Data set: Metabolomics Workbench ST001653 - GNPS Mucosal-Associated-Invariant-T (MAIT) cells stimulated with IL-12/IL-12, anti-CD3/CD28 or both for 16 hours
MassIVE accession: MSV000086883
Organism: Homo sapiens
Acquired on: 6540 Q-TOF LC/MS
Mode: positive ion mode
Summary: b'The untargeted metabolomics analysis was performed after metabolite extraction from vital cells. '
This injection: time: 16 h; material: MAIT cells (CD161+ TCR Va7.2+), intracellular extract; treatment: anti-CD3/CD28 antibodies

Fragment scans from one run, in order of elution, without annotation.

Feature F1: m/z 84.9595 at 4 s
79.9394 ... 100
79.9674 ... 6
83.0763 ... 5

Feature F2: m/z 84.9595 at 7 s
79.0633 ... 33
84.9576 ... 100

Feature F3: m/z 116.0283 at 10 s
60.0422 ... 29
60.9855 ... 69
70.0631 ... 80
72.9349 ... 23
90.9019 ... 100
90.9406 ... 5

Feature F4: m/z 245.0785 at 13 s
64.9512 ... 31
67.9943 ... 7
70.0660 ... 100
77.0388 ... 11
82.9529 ... 7
113.9062 ... 60
129.9790 ... 35
157.8907 ... 17
178.8580 ... 37
188.9349 ... 24
209.8704 ... 30
230.1673 ... 6

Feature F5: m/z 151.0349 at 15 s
66.0182 ... 100
66.0447 ... 6
67.0165 ... 21
67.9335 ... 21
68.9811 ... 20
70.0581 ... 5
70.9786 ... 20
84.9365 ... 32
104.9586 ... 76

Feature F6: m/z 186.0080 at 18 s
60.9361 ... 4
81.0702 ... 16
87.9367 ... 5
93.9726 ... 16
96.9612 ... 100
100.9322 ... 15
100.9556 ... 20
101.9610 ... 16
109.0254 ... 7
157.1745 ... 5

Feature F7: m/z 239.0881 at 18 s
109.9582 ... 100
109.9896 ... 6
116.9712 ... 16
154.8714 ... 44
154.8952 ... 5
156.8639 ... 59
162.8159 ... 7
166.9762 ... 44
169.0630 ... 14
172.8636 ... 55
176.8861 ... 82
176.9285 ... 10
200.8588 ... 74
204.9025 ... 40

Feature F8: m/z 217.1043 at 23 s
97.9513 ... 4
101.9474 ... 17
111.8906 ... 88
111.9393 ... 12
111.9470 ... 6
113.9066 ... 100
113.9506 ... 4
122.9690 ... 17
134.8658 ... 12
155.8823 ... 24
180.9186 ... 23
198.9144 ... 12
200.9215 ... 90
204.0299 ... 18

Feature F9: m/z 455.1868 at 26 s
226.0093 ... 9
234.2182 ... 36
297.1965 ... 29
313.1859 ... 16
361.7990 ... 18
367.1924 ... 22
371.8438 ... 100
371.9230 ... 5
374.7654 ... 15
378.8027 ... 20
410.6823 ... 21
411.8676 ... 13
455.1866 ... 80

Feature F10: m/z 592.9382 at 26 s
100.0804 ... 16
136.0587 ... 40
152.0571 ... 17
329.8389 ... 50
356.0363 ... 20
421.8476 ... 8
446.8728 ... 11
482.7053 ... 15
486.6541 ... 21
487.0821 ... 16
523.1464 ... 19
528.3189 ... 62
539.3075 ... 100
539.3727 ... 11
539.4131 ... 7
544.0289 ... 7
553.6713 ... 23
557.1639 ... 13
557.3855 ... 9
561.1968 ... 16
561.9043 ... 21
563.9421 ... 10

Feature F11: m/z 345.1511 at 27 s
90.9011 ... 76
136.0578 ... 24
202.8356 ... 8
207.8300 ... 6
225.8431 ... 46
260.8409 ... 23
278.8906 ... 29
293.9164 ... 11
295.8329 ... 52
295.8881 ... 17
300.3716 ... 5
311.8669 ... 60
345.1464 ... 100

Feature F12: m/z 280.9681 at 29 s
96.9392 ... 7
113.9643 ... 38
131.8819 ... 47
148.8693 ... 13
150.0699 ... 67
171.1470 ... 100
171.1913 ... 7
171.2186 ... 5
176.0545 ... 71
178.0701 ... 41
191.1666 ... 7
199.8410 ... 52
200.2124 ... 11
213.1692 ... 16
221.8930 ... 14
224.0882 ... 20
224.9118 ... 38
232.8672 ... 18
232.8909 ... 6

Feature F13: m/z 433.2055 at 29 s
136.0612 ... 61
152.0554 ... 100
152.1299 ... 5
155.0682 ... 67
309.3621 ... 20
347.8346 ... 4
350.7920 ... 34
351.8434 ... 21
356.2034 ... 17
356.2288 ... 8
367.7976 ... 26
375.8160 ... 14
376.0406 ... 12
376.3803 ... 16
377.9636 ... 4
378.1056 ... 17
386.8171 ... 34
386.8554 ... 5
388.7552 ... 46
389.1830 ... 36
414.7889 ... 15

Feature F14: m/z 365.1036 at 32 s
84.9583 ... 100
84.9693 ... 67
85.0004 ... 8
114.0802 ... 9
242.8736 ... 14
242.8898 ... 6
260.8799 ... 8
277.7975 ... 19
283.7895 ... 19
284.7643 ... 13
285.8784 ... 46
299.8614 ... 17
300.8790 ... 48
301.7990 ... 77
301.8327 ... 11
306.0865 ... 16
306.8341 ... 36
307.7855 ... 38
307.8587 ... 29
316.1174 ... 69
329.7971 ... 62
365.1068 ... 6

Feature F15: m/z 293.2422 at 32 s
84.0425 ... 6
94.9728 ... 14
161.0113 ... 9
164.9089 ... 20
192.8602 ... 14
196.9149 ... 10
233.8877 ... 26
251.8307 ... 12
253.8491 ... 13
258.8955 ... 100
276.9040 ... 34

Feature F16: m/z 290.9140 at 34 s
71.9106 ... 6
75.0254 ... 100
75.0502 ... 8
84.9600 ... 80
84.9956 ... 4
128.8681 ... 68
128.8987 ... 6
139.0493 ... 90
139.0794 ... 10
139.0941 ... 8
219.8290 ... 15
220.0003 ... 7
230.8830 ... 62
231.7360 ... 9
246.8012 ... 25
263.3056 ... 24
271.3003 ... 15

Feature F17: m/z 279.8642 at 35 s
64.9734 ... 17
105.0309 ... 100
105.1191 ... 99
105.1404 ... 9
110.8670 ... 28
128.1373 ... 65
136.0130 ... 14
138.0605 ... 52
177.1507 ... 31
233.8558 ... 89
233.8779 ... 16
239.8961 ... 53
254.2019 ... 82
262.8583 ... 98

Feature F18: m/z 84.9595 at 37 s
70.0610 ... 22
70.9679 ... 100

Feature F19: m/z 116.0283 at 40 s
60.9849 ... 33
63.9283 ... 12
70.9408 ... 37
71.0473 ... 34
72.9365 ... 100
75.0243 ... 31
76.0044 ... 20

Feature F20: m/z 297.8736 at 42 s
61.9085 ... 15
80.0503 ... 88
80.0713 ... 11
108.0101 ... 39
171.8565 ... 7
217.0584 ... 10
255.7904 ... 100
255.8641 ... 7

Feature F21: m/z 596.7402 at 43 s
60.0434 ... 100
60.0776 ... 6
141.9580 ... 82
141.9913 ... 5
142.0222 ... 5
227.1590 ... 17
330.8118 ... 32
400.2381 ... 8
412.4821 ... 19
455.7585 ... 61
494.7109 ... 19
535.1169 ... 34
535.3245 ... 22
540.6584 ... 22
548.3993 ... 9

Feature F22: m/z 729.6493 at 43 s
112.8950 ... 14
134.9805 ... 20
187.1225 ... 5
244.2433 ... 35
394.7034 ... 23
597.6558 ... 100
597.7292 ... 8
660.0746 ... 26
671.0334 ... 48
671.1921 ... 56
675.6014 ... 62
676.2526 ... 17
676.5685 ... 12
684.7564 ... 11
696.2570 ... 16
696.4908 ... 88
704.5617 ... 50
713.0668 ... 91
716.3403 ... 94

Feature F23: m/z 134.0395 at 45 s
60.9880 ... 100
65.0358 ... 13
79.9411 ... 42
90.9964 ... 13
92.8987 ... 65
118.9182 ... 54

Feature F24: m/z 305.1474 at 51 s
73.0287 ... 37
81.0461 ... 8
136.9323 ... 25
145.0303 ... 56
147.0219 ... 53
157.0056 ... 32
157.0228 ... 20
185.0352 ... 14
185.0532 ... 22
186.0386 ... 19
186.0603 ... 36
187.0515 ... 32
215.0799 ... 24
228.0985 ... 24
228.8822 ... 26
230.0891 ... 35
257.1251 ... 21
259.1446 ... 63
259.8601 ... 8
261.1354 ... 100
261.1798 ... 10
264.9266 ... 7

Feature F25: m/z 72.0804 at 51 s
72.0799 ... 100
72.1179 ... 3
72.2857 ... 5
72.3910 ... 6

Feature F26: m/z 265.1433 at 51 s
94.9728 ... 68
94.9914 ... 15
124.9669 ... 24
135.8623 ... 45
136.0636 ... 40
136.8753 ... 90
156.8870 ... 33
161.8889 ... 15
178.0365 ... 14
183.9626 ... 22
189.0400 ... 19
191.0567 ... 68
205.8324 ... 36
220.0915 ... 39
220.8839 ... 52
234.1008 ... 92
235.1046 ... 43
259.0944 ... 25
261.1014 ... 57
262.1140 ... 13
263.1277 ... 100
265.1436 ... 59

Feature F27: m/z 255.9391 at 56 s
84.0799 ... 100
84.1049 ... 8
84.9592 ... 97
85.0117 ... 9
87.0123 ... 8
111.8695 ... 11
140.9175 ... 23
141.9138 ... 26
142.9077 ... 40
143.0117 ... 37
157.0245 ... 36
170.9188 ... 25
171.9202 ... 27
174.0677 ... 4
214.9171 ... 28
215.9120 ... 57
223.0564 ... 6
237.7625 ... 9
250.9700 ... 7

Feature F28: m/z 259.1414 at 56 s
86.0975 ... 58
144.0065 ... 25
145.0276 ... 100
157.0284 ... 17
158.0309 ... 18
168.0506 ... 30
185.0384 ... 48
199.9420 ... 55
231.0922 ... 36
231.1237 ... 5
254.1558 ... 10

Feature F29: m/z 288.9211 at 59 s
87.8710 ... 9
90.9766 ... 100
91.1137 ... 15
180.1455 ... 20
182.0515 ... 11

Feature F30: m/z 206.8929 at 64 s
80.9468 ... 100
111.8249 ... 11
184.4804 ... 13
199.0284 ... 41
